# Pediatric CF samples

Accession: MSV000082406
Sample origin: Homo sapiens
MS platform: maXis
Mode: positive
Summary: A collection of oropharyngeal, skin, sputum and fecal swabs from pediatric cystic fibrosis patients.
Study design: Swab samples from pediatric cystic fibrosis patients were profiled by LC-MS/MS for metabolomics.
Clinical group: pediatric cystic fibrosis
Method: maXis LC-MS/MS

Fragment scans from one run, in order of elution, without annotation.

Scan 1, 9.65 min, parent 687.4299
mass/charge = 175.1308, 211.0218, 225.0382, 229.0323, 237.0020, 249.0005, 251.0175, 267.0157, 269.0291, 279.0189, 283.0050, 285.0933, 295.0074, 297.0255, 298.0246, 301.0206, 313.0208, 315.0354, 316.0428, 371.0999, 685.4718, 685.5248
Intensity = 63, 67, 223, 73, 71, 111, 88, 74, 163, 68, 100, 65, 190, 1000, 186, 79, 81, 760, 94, 122, 120, 67

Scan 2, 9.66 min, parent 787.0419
mass/charge = 117.0938, 157.1221, 175.1302, 215.1485, 233.1767, 273.1868, 331.2120, 337.0995, 365.1359, 389.2696, 429.2854, 445.2828, 447.2950, 563.3821, 564.3684, 621.4297, 679.4498, 783.5198, 783.5795, 784.5619, 785.0699, 787.0400
Intensity = 115, 116, 137, 137, 281, 149, 124, 131, 112, 186, 108, 130, 142, 101, 95, 133, 148, 105, 123, 385, 206, 1000

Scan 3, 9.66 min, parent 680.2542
mass/charge = 227.1275, 237.1632, 337.1038, 338.1077, 339.1104, 365.1352, 366.1398, 367.1369, 399.2340
Intensity = 41, 29, 467, 52, 34, 1000, 195, 35, 41

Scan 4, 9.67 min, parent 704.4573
mass/charge = 223.0231, 225.0368, 241.0307, 249.0005, 251.0167, 267.0117, 269.0271, 295.0063, 297.0225, 298.0306, 313.0166, 315.0331, 316.0356, 323.0723, 333.0420, 365.1340, 371.0954, 425.1448, 427.1597, 651.3316, 701.4544, 702.4665
Intensity = 84, 152, 57, 93, 60, 102, 67, 234, 959, 122, 134, 1000, 175, 75, 68, 116, 283, 69, 181, 97, 60, 67

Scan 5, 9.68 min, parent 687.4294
mass/charge = 203.1818, 211.0207, 223.0224, 225.0388, 226.0387, 227.1273, 249.0054, 251.0205, 267.0296, 267.1513, 269.0273, 279.0078, 295.0065, 297.0215, 298.0256, 301.0139, 315.0324, 365.1318, 371.0912, 685.4521, 685.5041, 687.4288
Intensity = 46, 62, 80, 304, 50, 48, 86, 136, 63, 48, 74, 65, 142, 1000, 193, 65, 910, 47, 84, 54, 96, 95

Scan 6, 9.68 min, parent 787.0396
mass/charge = 117.0906, 175.1317, 186.1203, 215.1408, 233.1721, 244.1677, 291.2146, 302.7092, 331.2079, 389.2498, 447.2988, 505.3293, 563.3740, 619.4104, 621.4145, 622.4161, 737.5047, 784.0576, 784.5626, 785.0507, 785.4963, 787.0369
Intensity = 325, 448, 259, 158, 285, 246, 170, 126, 112, 344, 432, 327, 283, 186, 134, 184, 223, 124, 370, 151, 127, 1000

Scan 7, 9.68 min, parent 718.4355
mass/charge = 239.0923, 264.9974, 267.0870, 283.0085, 293.0630, 295.1534, 310.9996, 311.0730, 321.0617, 323.1485, 339.0646, 349.1323, 367.0634, 367.1370, 368.1376, 395.2040, 397.2209, 398.2245, 423.1989, 424.2039, 497.2717, 525.2693
Intensity = 224, 142, 148, 109, 311, 136, 278, 170, 72, 387, 86, 164, 94, 268, 103, 99, 221, 68, 1000, 346, 181, 125

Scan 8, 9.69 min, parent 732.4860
mass/charge = 90.0559, 147.0503, 177.1591, 235.0903, 238.0853, 261.0905, 261.1877, 279.0125, 283.2627, 295.0058, 297.0194, 313.0184, 315.0331, 334.0926, 337.0617, 337.0995, 365.1368, 371.0952, 427.1669, 599.4218, 730.4646, 730.5258
Intensity = 107, 91, 101, 92, 87, 92, 159, 296, 95, 222, 390, 107, 1000, 96, 89, 211, 564, 168, 160, 273, 99, 135

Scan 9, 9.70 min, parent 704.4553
mass/charge = 117.0900, 223.0252, 225.0394, 249.0017, 251.0170, 267.0139, 269.0271, 295.0067, 297.0223, 298.0269, 313.0172, 315.0330, 316.0355, 333.0391, 337.1033, 365.1332, 369.0765, 371.0948, 427.1603, 577.2520, 651.3281, 702.4562
Intensity = 64, 83, 145, 159, 133, 131, 67, 261, 884, 117, 226, 1000, 133, 85, 241, 243, 81, 271, 136, 64, 81, 74

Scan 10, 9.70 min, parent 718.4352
mass/charge = 149.0586, 236.9995, 239.0882, 255.0111, 267.0862, 283.2584, 293.0591, 295.1468, 311.0055, 311.0741, 321.0571, 323.1475, 329.0127, 349.1275, 367.1391, 368.1410, 397.2206, 423.1989, 424.2034, 497.2712, 525.2637, 715.5107
Intensity = 93, 157, 203, 117, 192, 99, 177, 140, 100, 207, 131, 261, 104, 126, 365, 95, 203, 1000, 315, 283, 139, 94

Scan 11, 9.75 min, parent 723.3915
mass/charge = 167.1053, 175.1327, 215.0813, 283.2621, 337.1046, 368.1511, 389.2477, 424.2052, 424.3730, 498.2698, 521.2701, 555.2051, 563.3759, 593.3183, 599.4305, 611.3026, 667.3290, 668.3369, 669.3199, 721.4057, 721.5103, 723.3885
Intensity = 18, 24, 21, 18, 133, 20, 27, 23, 21, 19, 47, 36, 20, 20, 27, 29, 181, 49, 25, 41, 25, 1000

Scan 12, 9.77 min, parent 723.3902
mass/charge = 157.1310, 283.2667, 311.2968, 337.1035, 423.1914, 434.2961, 447.2925, 479.3652, 593.2544, 593.3258, 599.4221, 611.2637, 612.2883, 621.3221, 667.3206, 667.3942, 668.3329, 669.3304, 721.3674, 721.4666, 721.5626, 723.3910
Intensity = 15, 24, 28, 140, 14, 15, 20, 15, 37, 16, 31, 47, 18, 22, 94, 18, 59, 29, 15, 26, 19, 1000

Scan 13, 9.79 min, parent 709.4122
mass/charge = 117.0910, 133.0915, 157.1200, 211.1646, 255.2268, 263.2396, 273.2107, 295.2248, 297.0298, 309.2002, 312.2909, 337.0978, 365.1361, 366.1382, 653.3495, 654.3478, 706.1436, 706.4876, 706.7855, 707.4640, 707.5043, 709.4090
Intensity = 39, 26, 26, 42, 33, 26, 26, 31, 31, 31, 32, 73, 538, 239, 47, 27, 30, 39, 26, 39, 49, 1000

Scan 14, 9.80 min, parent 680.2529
mass/charge = 173.1447, 227.1948, 233.0831, 243.0962, 283.2606, 337.1027, 338.1039, 365.1344, 365.1861, 366.1355, 367.1351, 677.3726, 677.4590, 678.4694
Intensity = 24, 25, 21, 27, 32, 435, 150, 1000, 35, 254, 58, 25, 46, 25

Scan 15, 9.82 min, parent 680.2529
mass/charge = 337.1041, 338.1072, 365.1345, 365.2401, 366.1340, 367.1461, 445.2298, 507.3572, 677.4839, 677.5629, 678.5007, 678.6025
Intensity = 501, 140, 1000, 22, 177, 35, 27, 32, 26, 24, 38, 22

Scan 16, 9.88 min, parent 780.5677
mass/charge = 115.0755, 117.0924, 157.1213, 175.1316, 215.1450, 233.1732, 234.1794, 291.2195, 302.2085, 328.7540, 337.1028, 338.1173, 365.1414, 386.7910, 389.2525, 407.2946, 447.2969, 503.3307, 511.8690, 680.4586, 778.4530, 778.6384
Intensity = 276, 680, 311, 609, 364, 945, 281, 667, 314, 307, 1000, 314, 451, 303, 309, 434, 485, 281, 268, 274, 445, 360

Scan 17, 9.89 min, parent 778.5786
mass/charge = 99.0795, 117.0889, 137.1043, 157.1236, 175.1319, 233.1759, 291.2173, 311.2181, 337.1054, 349.2593, 365.1423, 367.0735, 423.1242, 447.2888, 483.3722, 554.3741, 619.4025, 679.4530, 775.4561, 775.5749, 776.4594, 776.6198
Intensity = 486, 450, 270, 564, 1000, 737, 341, 277, 664, 345, 443, 309, 307, 280, 382, 293, 273, 334, 295, 309, 314, 413

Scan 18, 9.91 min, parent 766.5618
mass/charge = 87.0423, 157.1216, 203.1275, 215.1628, 233.1744, 258.1661, 283.2608, 284.2658, 293.2090, 327.2540, 337.0983, 365.1354, 366.1485, 407.2923, 599.4226, 600.4289, 763.4510, 763.6122, 764.4673, 764.5694, 764.6109, 764.6673
Intensity = 121, 152, 212, 128, 219, 144, 535, 152, 125, 117, 356, 1000, 186, 115, 156, 151, 371, 135, 143, 136, 172, 500

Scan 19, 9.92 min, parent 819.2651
mass/charge = 115.0745, 117.0895, 133.0830, 175.1349, 233.1751, 329.2604, 353.0094, 409.0740, 460.3545, 465.1340, 483.1596, 503.3449, 505.3378, 507.3952, 539.2126, 595.2807, 815.5591, 816.0609, 816.5652, 816.6613, 817.0635, 817.5994
Intensity = 200, 121, 104, 201, 428, 102, 289, 127, 131, 150, 171, 109, 140, 173, 230, 184, 1000, 928, 848, 114, 377, 253

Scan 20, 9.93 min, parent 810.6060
mass/charge = 117.0917, 157.1210, 175.1332, 233.1749, 234.1802, 244.1696, 273.1866, 283.2662, 291.2145, 299.7321, 302.2083, 331.2259, 349.2607, 389.2487, 407.2933, 447.2919, 505.3403, 621.4155, 679.4619, 737.5020, 808.6891, 810.6068
Intensity = 487, 501, 828, 1000, 194, 293, 334, 322, 599, 255, 181, 188, 305, 260, 263, 273, 233, 345, 216, 197, 540, 467

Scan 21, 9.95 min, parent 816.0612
mass/charge = 117.0900, 157.1229, 175.1333, 186.1236, 215.1435, 233.1727, 244.1625, 273.1871, 291.2147, 302.2050, 389.2542, 447.2916, 505.3342, 563.3757, 621.4150, 679.4555, 737.4988, 795.5392, 813.0818, 813.5858, 813.6497, 816.0613
Intensity = 233, 213, 301, 336, 404, 331, 312, 166, 146, 136, 219, 335, 269, 203, 242, 258, 204, 146, 282, 454, 168, 1000

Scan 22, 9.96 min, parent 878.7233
mass/charge = 117.0900, 133.0874, 165.1158, 175.1331, 271.2608, 293.2095, 305.2063, 309.2789, 310.2805, 311.2907, 369.0965, 431.2982, 453.2979, 468.1121, 505.3462, 525.3436, 533.3879, 535.3871, 679.5939, 809.5786, 875.5974, 878.7314
Intensity = 86, 80, 74, 91, 115, 94, 84, 1000, 239, 87, 74, 90, 83, 75, 106, 87, 90, 77, 77, 86, 108, 265

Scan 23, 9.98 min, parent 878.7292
mass/charge = 150.9968, 175.1319, 177.1124, 213.1671, 233.1670, 309.2766, 310.2827, 365.1292, 393.2287, 409.2519, 409.7669, 533.3751, 539.3959, 564.4370, 583.3807, 660.5805, 679.6016, 685.3881, 687.4632, 809.9602, 875.6354, 878.7255
Intensity = 56, 63, 65, 72, 120, 1000, 202, 81, 57, 55, 72, 111, 73, 70, 68, 79, 88, 56, 60, 56, 108, 348

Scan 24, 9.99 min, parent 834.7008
mass/charge = 99.0828, 175.1322, 177.1145, 213.1136, 267.1529, 271.2627, 283.2635, 294.2267, 309.2766, 310.2782, 319.2226, 323.0005, 337.1040, 369.0055, 387.0210, 397.0878, 425.0674, 735.4083, 831.5656, 831.6293, 832.5414, 834.7114
Intensity = 86, 102, 115, 103, 99, 122, 148, 101, 1000, 376, 85, 145, 142, 100, 104, 87, 121, 89, 109, 89, 102, 200

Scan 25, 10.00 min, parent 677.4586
mass/charge = 227.1258, 312.2952, 337.1018, 338.1080, 363.2696, 365.0893, 365.1349, 366.0906, 366.1393, 421.2192, 505.3460, 611.4187, 675.4728, 675.5222, 677.4578
Intensity = 24, 22, 371, 53, 31, 30, 1000, 22, 169, 25, 21, 22, 53, 23, 193

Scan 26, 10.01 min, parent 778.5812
mass/charge = 117.0941, 157.1229, 175.1322, 215.1653, 233.1763, 291.2115, 295.2251, 323.2584, 337.1030, 349.2661, 365.1282, 367.2661, 389.2467, 456.8260, 465.3737, 466.3662, 496.3239, 582.3207, 679.4622, 737.5111, 775.5412, 776.6243
Intensity = 328, 395, 956, 247, 501, 359, 223, 223, 888, 221, 281, 286, 248, 217, 292, 272, 217, 229, 330, 271, 310, 1000

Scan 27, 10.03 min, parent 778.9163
mass/charge = 99.0824, 115.0769, 117.0928, 157.1216, 175.1326, 233.1703, 244.1656, 273.1859, 291.2175, 309.2851, 321.2362, 337.1046, 365.1338, 389.2516, 447.2914, 465.3718, 496.8270, 563.3676, 775.4793, 775.5145, 776.4681, 776.6240
Intensity = 286, 232, 726, 665, 1000, 802, 224, 256, 354, 217, 226, 814, 243, 234, 325, 441, 209, 422, 217, 274, 240, 928

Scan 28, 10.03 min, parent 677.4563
mass/charge = 151.1139, 243.0997, 267.1165, 337.1032, 338.1032, 365.1345, 366.1343, 674.5200, 675.5017, 677.4581
Intensity = 21, 23, 22, 403, 27, 1000, 191, 25, 44, 120

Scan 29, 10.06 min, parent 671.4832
mass/charge = 133.0838, 135.0500, 139.1131, 175.1505, 225.1397, 233.0758, 277.1534, 283.2690, 309.2776, 335.2200, 361.2307, 381.2269, 383.4023, 391.2449, 393.2293, 431.2710, 531.3638, 533.3549, 622.4059, 669.4823, 669.5530, 671.4811
Intensity = 139, 96, 92, 118, 104, 94, 93, 93, 103, 117, 129, 130, 106, 122, 113, 93, 115, 133, 94, 125, 112, 1000

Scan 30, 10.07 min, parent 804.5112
mass/charge = 269.0250, 283.2628, 313.0206, 337.2617, 341.0133, 342.0171, 347.2287, 359.0233, 360.0284, 365.1260, 381.1559, 415.0890, 416.0874, 435.2018, 471.1501, 489.3906, 490.3965, 527.2052, 528.2228, 801.0435, 801.5326, 801.5699
Intensity = 87, 619, 120, 80, 1000, 136, 84, 453, 169, 101, 95, 197, 89, 82, 188, 185, 83, 214, 101, 122, 173, 102

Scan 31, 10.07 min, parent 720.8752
mass/charge = 99.0791, 115.0743, 117.0939, 133.0877, 166.1298, 175.1331, 215.1509, 233.1734, 234.1740, 273.1830, 283.2631, 284.2658, 291.2134, 389.2505, 425.3065, 438.2893, 447.2935, 505.3371, 563.3845, 564.3738, 621.4225, 679.4623
Intensity = 168, 512, 479, 164, 174, 696, 210, 1000, 177, 172, 569, 218, 315, 505, 304, 208, 463, 333, 266, 194, 273, 302

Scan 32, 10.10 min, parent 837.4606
mass/charge = 117.0915, 175.1323, 291.2210, 309.2777, 310.2835, 311.2952, 420.3823, 465.3481, 491.3668, 537.2729, 564.3832, 657.4839, 781.4091, 782.3995, 833.6072, 834.6221, 834.7263, 835.4728, 835.6090, 835.6423, 835.6982, 837.4606
Intensity = 89, 57, 54, 384, 128, 83, 41, 48, 44, 41, 42, 46, 57, 39, 41, 53, 101, 284, 63, 72, 53, 1000

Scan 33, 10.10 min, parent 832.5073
mass/charge = 133.0845, 309.2769, 310.2795, 335.1508, 341.0141, 359.0251, 367.0411, 377.0861, 379.1368, 435.1975, 453.1356, 489.3959, 537.2675, 538.2727, 547.3939, 553.2161, 639.3386, 640.3395, 779.4089, 828.6069, 829.6314, 830.6422
Intensity = 95, 1000, 284, 96, 106, 89, 92, 96, 155, 105, 119, 109, 477, 200, 92, 95, 348, 275, 109, 109, 225, 170

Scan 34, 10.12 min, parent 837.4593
mass/charge = 115.0741, 117.0920, 133.0864, 175.1309, 189.1250, 233.1811, 291.2276, 309.2753, 310.2812, 353.2926, 425.3110, 505.3450, 537.2621, 538.2661, 751.4814, 781.3932, 834.6680, 834.7017, 835.4747, 835.6117, 835.7061, 837.4585
Intensity = 37, 54, 61, 63, 26, 36, 33, 177, 91, 32, 35, 51, 36, 29, 26, 61, 28, 43, 180, 34, 46, 1000

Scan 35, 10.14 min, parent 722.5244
mass/charge = 115.0751, 117.0904, 137.1099, 157.1192, 175.1338, 186.1234, 215.1444, 233.1743, 283.2618, 291.2179, 349.2592, 389.2708, 407.2909, 447.2875, 448.2971, 505.3314, 563.3765, 564.3741, 621.4188, 679.4509, 680.4625, 720.6361
Intensity = 213, 307, 192, 184, 988, 317, 215, 905, 1000, 384, 232, 182, 231, 285, 327, 445, 258, 255, 286, 196, 252, 343

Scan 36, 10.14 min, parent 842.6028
mass/charge = 115.0760, 117.0912, 157.1229, 175.1326, 215.1443, 233.1724, 242.1880, 291.2148, 331.2296, 389.2446, 407.3009, 465.3524, 563.3744, 679.4586, 795.5421, 838.4664, 839.4654, 839.5851, 839.6554, 840.4637, 840.6758, 842.6075
Intensity = 514, 471, 333, 908, 443, 750, 313, 692, 429, 298, 374, 310, 357, 528, 369, 1000, 834, 330, 506, 449, 301, 619

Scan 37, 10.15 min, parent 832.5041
mass/charge = 117.0911, 175.1306, 309.2400, 309.2784, 310.2738, 351.0666, 367.0286, 423.0842, 435.1974, 453.1394, 481.2094, 509.2749, 515.4117, 517.3745, 537.2660, 538.2748, 563.2735, 639.3389, 640.3436, 650.6103, 829.6592, 830.6482
Intensity = 202, 265, 177, 990, 183, 262, 342, 290, 309, 167, 254, 179, 200, 191, 1000, 304, 176, 538, 371, 166, 170, 168

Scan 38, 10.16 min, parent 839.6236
mass/charge = 115.0766, 117.0910, 157.1185, 175.1306, 186.1221, 215.1562, 233.1728, 244.1623, 262.1949, 291.2144, 309.2794, 349.2523, 357.7738, 365.1381, 389.2518, 407.2949, 505.3313, 558.4225, 563.3737, 621.4225, 679.4566, 837.4551
Intensity = 79, 287, 112, 288, 131, 64, 318, 63, 56, 135, 59, 57, 57, 80, 120, 65, 118, 71, 63, 67, 84, 1000

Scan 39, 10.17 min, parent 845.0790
mass/charge = 115.0742, 117.0905, 157.1209, 175.1352, 186.1224, 215.1458, 233.1730, 273.1844, 291.2139, 302.2066, 389.2497, 447.2888, 505.3354, 563.3757, 621.4160, 679.4562, 737.4932, 841.6497, 842.1102, 842.5984, 843.0983, 845.0866
Intensity = 143, 274, 231, 365, 319, 439, 269, 170, 196, 137, 201, 198, 319, 225, 307, 239, 246, 160, 323, 618, 238, 1000

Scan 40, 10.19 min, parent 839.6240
mass/charge = 117.0917, 157.1202, 175.1328, 186.1225, 206.1383, 233.1718, 244.1625, 262.1959, 273.1853, 291.2152, 349.2574, 365.1348, 389.2479, 447.2909, 465.3431, 497.3198, 505.3321, 563.3698, 621.4157, 679.4539, 837.4617, 839.6351
Intensity = 710, 456, 1000, 305, 322, 952, 373, 307, 286, 875, 402, 404, 403, 526, 307, 354, 439, 455, 363, 343, 798, 836

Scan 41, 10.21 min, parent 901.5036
mass/charge = 87.0444, 119.0830, 177.1103, 183.1349, 188.0869, 203.0647, 257.1502, 271.1641, 283.2634, 284.2631, 421.0728, 491.2715, 505.2129, 585.3792, 631.3192, 897.6426, 898.5702, 898.6693, 898.7391, 899.6343, 899.6860, 901.5033
Intensity = 47, 49, 40, 43, 41, 40, 40, 47, 100, 70, 62, 43, 55, 43, 42, 73, 67, 96, 70, 133, 124, 1000

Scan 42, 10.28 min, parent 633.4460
mass/charge = 90.0635, 109.1045, 113.0584, 124.0770, 189.1122, 211.0943, 251.1230, 259.2082, 281.2481, 283.2591, 284.8099, 295.2582, 307.2653, 309.2817, 311.2864, 349.2002, 445.3434, 532.3950, 630.5063, 631.4139, 631.4805, 633.4528
Intensity = 68, 87, 84, 99, 84, 358, 67, 76, 235, 120, 73, 68, 212, 201, 78, 67, 200, 75, 173, 87, 235, 1000

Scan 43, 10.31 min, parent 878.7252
mass/charge = 92.9627, 117.0877, 125.0959, 139.0741, 175.1309, 207.1358, 271.2649, 309.2774, 310.2827, 343.2347, 349.2672, 678.6001, 679.4516, 755.0236, 844.5538, 845.1100, 853.5840, 875.5870, 875.6699, 875.7373, 876.6954, 878.7196
Intensity = 90, 93, 68, 74, 86, 71, 131, 1000, 234, 79, 70, 78, 73, 69, 74, 120, 84, 129, 108, 93, 97, 600

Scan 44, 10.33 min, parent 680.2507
mass/charge = 283.2620, 337.1029, 338.1065, 365.1338, 366.1389, 367.1364, 677.4624
Intensity = 32, 439, 84, 1000, 178, 25, 25

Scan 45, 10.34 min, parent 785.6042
mass/charge = 260.2361, 261.2250, 309.2744, 337.0906, 338.1033, 351.2211, 365.1320, 392.3516, 439.2834, 445.2290, 467.3126, 473.3561, 554.8707, 570.5222, 586.5148, 588.5433, 604.5208, 782.5826, 783.5242, 783.5897, 783.8665, 785.6066
Intensity = 226, 233, 182, 161, 143, 167, 246, 132, 145, 246, 161, 130, 141, 187, 178, 161, 145, 185, 185, 307, 385, 1000

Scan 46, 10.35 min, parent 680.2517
mass/charge = 243.0978, 283.2623, 284.2688, 307.2644, 337.1038, 338.1070, 339.1075, 365.1332, 366.1366, 367.1402, 397.2688, 677.4937, 677.5692, 678.5056, 678.5601, 678.6005
Intensity = 23, 33, 35, 21, 561, 80, 23, 1000, 225, 44, 21, 34, 20, 22, 30, 37

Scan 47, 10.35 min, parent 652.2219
mass/charge = 337.1023, 338.1047, 339.1142, 649.4908, 650.5068
Intensity = 1000, 240, 36, 62, 26

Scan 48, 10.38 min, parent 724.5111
mass/charge = 99.0794, 115.0739, 117.0921, 157.1206, 175.1332, 215.1452, 233.1733, 244.1667, 283.2638, 284.2636, 291.2218, 389.2497, 409.2589, 438.2903, 447.2929, 496.3259, 505.3326, 563.3781, 564.3777, 621.4191, 679.4561, 721.6313
Intensity = 268, 397, 705, 444, 1000, 452, 958, 236, 512, 241, 308, 538, 252, 236, 707, 305, 568, 385, 335, 592, 622, 275

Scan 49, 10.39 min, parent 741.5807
mass/charge = 134.0964, 167.0463, 206.1254, 227.1270, 261.1448, 263.1343, 275.1244, 296.9021, 298.2002, 309.2784, 326.2863, 344.2856, 397.3803, 423.3410, 503.3084, 539.3743, 544.4923, 583.4077, 738.5783, 739.5091, 739.5671, 741.5840
Intensity = 135, 110, 99, 107, 99, 98, 94, 109, 93, 157, 104, 88, 241, 121, 130, 98, 93, 109, 154, 246, 575, 1000

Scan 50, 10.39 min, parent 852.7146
mass/charge = 97.1014, 133.0840, 159.1212, 247.2072, 265.1732, 271.2640, 283.2625, 284.2688, 291.2253, 307.2633, 308.2617, 325.3097, 337.1104, 349.2852, 351.2545, 365.2706, 369.3041, 549.4290, 591.3798, 849.6929, 850.6992, 852.7170
Intensity = 53, 49, 43, 43, 49, 70, 1000, 174, 71, 77, 53, 48, 55, 55, 64, 69, 42, 44, 55, 59, 99, 340

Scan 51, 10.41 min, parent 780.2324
mass/charge = 115.0782, 117.0911, 157.1201, 175.1311, 215.1507, 233.1730, 283.1663, 291.2149, 325.2708, 337.1036, 338.1013, 407.2993, 447.2917, 465.3341, 465.3763, 466.3864, 496.3306, 505.3362, 621.4176, 679.4571, 777.5431, 778.6162
Intensity = 228, 615, 619, 1000, 391, 673, 229, 303, 301, 453, 214, 274, 449, 192, 625, 205, 219, 205, 349, 291, 212, 211

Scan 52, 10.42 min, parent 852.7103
mass/charge = 89.0613, 117.0868, 177.1136, 185.1195, 199.1681, 213.1106, 220.1428, 227.2373, 283.2634, 284.2232, 284.2689, 309.2259, 339.2413, 365.1315, 565.4174, 626.4275, 653.4824, 849.5766, 849.6381, 849.7045, 850.7024, 852.7082
Intensity = 41, 41, 35, 40, 39, 37, 34, 38, 1000, 40, 72, 40, 36, 54, 48, 37, 39, 36, 52, 104, 78, 320

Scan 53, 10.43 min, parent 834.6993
mass/charge = 117.0863, 133.0862, 175.1358, 177.1126, 227.2277, 244.1670, 275.2712, 293.2152, 309.2776, 310.2825, 311.2814, 327.1998, 365.1453, 389.2478, 414.3727, 553.4344, 634.5814, 741.5409, 831.5776, 832.6225, 832.6874, 834.7000
Intensity = 46, 81, 74, 43, 44, 44, 42, 50, 1000, 339, 46, 58, 47, 43, 46, 68, 62, 43, 55, 50, 119, 209

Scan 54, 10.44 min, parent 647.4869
mass/charge = 137.1350, 175.1319, 278.2476, 280.2238, 297.2772, 309.2477, 313.2751, 335.2100, 337.1042, 338.1308, 355.2833, 363.1465, 363.1915, 389.2279, 423.3671, 610.3907, 644.4054, 644.5190, 645.4200, 645.4741, 645.5570, 647.4863
Intensity = 44, 55, 48, 48, 49, 49, 86, 72, 1000, 46, 67, 46, 49, 66, 52, 48, 56, 66, 62, 87, 57, 808

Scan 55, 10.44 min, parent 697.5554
mass/charge = 133.0846, 133.1022, 149.0602, 227.2037, 229.1576, 260.2409, 263.2603, 272.0401, 309.2752, 311.2761, 369.2387, 387.2451, 388.2518, 413.2596, 437.7936, 442.3013, 518.4925, 631.5629, 694.4946, 695.4777, 695.5466, 697.5586
Intensity = 139, 75, 135, 105, 80, 91, 117, 80, 76, 80, 77, 87, 99, 84, 78, 77, 99, 78, 109, 208, 508, 1000

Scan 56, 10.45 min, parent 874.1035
mass/charge = 117.0917, 157.1206, 186.1257, 215.1385, 233.1772, 244.1650, 273.1844, 302.2077, 331.2159, 360.2454, 389.2539, 447.2908, 563.3794, 621.4241, 679.4666, 737.4998, 795.5436, 871.1287, 871.6248, 871.6912, 872.1266, 874.0988
Intensity = 173, 253, 224, 200, 298, 170, 246, 270, 242, 165, 372, 236, 217, 190, 215, 305, 316, 423, 740, 171, 395, 1000

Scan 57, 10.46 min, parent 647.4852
mass/charge = 97.0644, 105.0706, 121.1006, 165.1121, 182.1278, 203.1129, 297.2757, 321.2633, 325.2767, 335.2238, 336.2204, 337.1020, 342.2245, 355.2813, 388.2509, 391.2403, 467.3483, 518.2661, 615.4040, 628.5156, 645.4889, 647.4808
Intensity = 56, 54, 50, 47, 66, 46, 88, 58, 94, 46, 64, 1000, 48, 196, 46, 51, 54, 51, 51, 47, 96, 696

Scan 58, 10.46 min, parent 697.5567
mass/charge = 108.1399, 117.0942, 139.1093, 145.1243, 157.1085, 163.0688, 187.0955, 203.0148, 235.1841, 262.1154, 282.2805, 303.2333, 311.2950, 328.2245, 348.2266, 359.2128, 399.3192, 467.3615, 571.2358, 695.4594, 695.5408, 697.5546
Intensity = 62, 68, 57, 74, 60, 56, 59, 63, 58, 66, 88, 61, 165, 85, 66, 103, 58, 66, 61, 80, 497, 1000

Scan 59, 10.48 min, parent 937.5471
mass/charge = 89.0588, 147.1059, 149.1259, 169.1959, 183.2093, 283.2578, 290.2591, 307.2603, 309.2316, 365.1219, 413.0355, 470.1091, 504.3386, 525.1584, 535.3385, 768.4084, 933.6912, 934.7065, 935.5320, 935.6486, 935.7526, 937.5479
Intensity = 33, 34, 27, 27, 33, 36, 28, 27, 27, 35, 49, 41, 27, 55, 28, 33, 31, 42, 503, 43, 30, 1000

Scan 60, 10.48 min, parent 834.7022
mass/charge = 89.0572, 95.0459, 115.0748, 117.0924, 141.1628, 175.1358, 177.1123, 195.1347, 221.1376, 291.2049, 309.2770, 310.2809, 311.2867, 353.2955, 447.3018, 519.3176, 661.4469, 671.4510, 765.5524, 831.6575, 832.6433, 834.7000
Intensity = 48, 49, 67, 66, 52, 55, 57, 91, 61, 50, 1000, 342, 49, 59, 64, 61, 54, 51, 67, 96, 74, 297

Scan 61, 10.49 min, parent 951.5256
mass/charge = 157.1203, 173.1266, 185.0813, 217.1153, 233.1761, 253.1392, 293.2066, 363.3170, 367.3534, 371.2581, 485.2944, 619.4291, 710.9662, 725.0187, 727.4734, 755.4067, 871.6138, 873.5959, 947.7192, 949.5536, 949.7300, 951.5262
Intensity = 67, 70, 67, 61, 83, 81, 78, 71, 85, 65, 103, 66, 103, 62, 71, 62, 95, 95, 77, 233, 153, 1000

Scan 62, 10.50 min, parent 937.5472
mass/charge = 144.0604, 155.1083, 163.1464, 200.1508, 395.0189, 396.0227, 403.0493, 413.0330, 414.0380, 415.0316, 419.2447, 469.0956, 470.0948, 525.1541, 526.1719, 754.5626, 767.4105, 881.4958, 934.6721, 935.5310, 935.6819, 937.5472
Intensity = 14, 14, 13, 14, 31, 15, 14, 46, 24, 28, 13, 19, 29, 21, 24, 14, 35, 13, 17, 376, 19, 1000

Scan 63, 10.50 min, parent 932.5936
mass/charge = 393.0048, 395.0249, 396.0232, 411.0160, 412.0207, 413.0332, 414.0431, 467.0796, 469.0971, 470.0997, 523.1362, 525.1561, 526.1504, 580.2051, 581.2224, 582.2246, 655.2813, 711.3615, 712.3568, 841.4932, 842.4805, 930.6720
Intensity = 306, 993, 239, 472, 105, 1000, 195, 165, 842, 196, 360, 832, 164, 117, 201, 129, 106, 211, 153, 137, 116, 133
